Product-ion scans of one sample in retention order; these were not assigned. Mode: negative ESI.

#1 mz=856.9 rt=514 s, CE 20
732.9:100
416.9:92
345.0:84
857.0:82
592.9:75
342.0:71
816.8:67
433.0:65
632.8:65
649.0:61

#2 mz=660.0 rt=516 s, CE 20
323.0:100
659.9:95
303.0:71
473.2:53
639.9:50
343.0:41
363.0:37
500.0:36
383.0:31
452.0:30

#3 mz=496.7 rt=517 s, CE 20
496.9:100
313.0:40
396.9:35
436.9:35
456.9:33
353.0:33
332.9:31
372.9:29
476.9:25
416.9:22

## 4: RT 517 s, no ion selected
470.7:100
567.9:50

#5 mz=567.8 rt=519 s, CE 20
567.9:100
547.9:53
403.9:49
527.9:48
383.9:42
508.0:37
331.1:32
484.0:28
421.9:25
399.9:24

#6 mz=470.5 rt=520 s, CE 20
430.9:100
450.9:88
390.9:76
410.9:58
327.0:53
299.0:48
344.9:46
307.0:43
371.0:37
366.9:32

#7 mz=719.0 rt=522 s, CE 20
718.9:100
698.9:55
514.9:49
618.9:39
474.9:38
638.9:38
554.9:37
598.9:33
484.9:31
532.9:31

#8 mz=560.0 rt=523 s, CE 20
559.9:100
499.9:37
395.9:27
283.0:27
459.9:27
539.9:26
327.0:24
356.0:23
376.0:22
479.9:22

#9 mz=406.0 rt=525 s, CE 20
406.0:100
385.9:30
345.9:18
360.0:16
319.9:14
388.2:14
365.9:13
233.0:13
318.0:12
172.1:11

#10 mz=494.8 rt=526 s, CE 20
494.9:100
474.9:53
454.9:43
414.9:37
434.9:34
390.9:32
331.0:31
350.9:25
327.0:24
394.9:22

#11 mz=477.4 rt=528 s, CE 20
313.0:100
416.9:92
396.9:85
377.0:68
436.9:67
456.9:66
353.0:55
333.0:48
368.9:46
309.0:39

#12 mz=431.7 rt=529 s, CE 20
175.0:100
432.0:76
155.0:67
197.0:40
392.0:40
372.0:37
411.9:28
332.1:28
304.0:22
413.8:21

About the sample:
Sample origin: Mus musculus
MS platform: ABI Sciex 5500 QTrap
Preparation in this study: Lens homogenized in PBS, chloroform/methanol extraction with NaCl phase separation, dried organic phase reconstituted in chloroform/methanol; reversed-phase C18 LC, negative mode on ABI Sciex 5500 QTrap (EMS with IDA, precursor scans).
Run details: genotype: wild type; method: precursor scan 283, negative mode, C18; time: embryonic day 18.5; material: embryonic eye lens; sample source: Eye lens tissue
Study: Deficiency in glutathione peroxidase 4 (GPX4) results in abnormal lens development and newborn cataract
Repository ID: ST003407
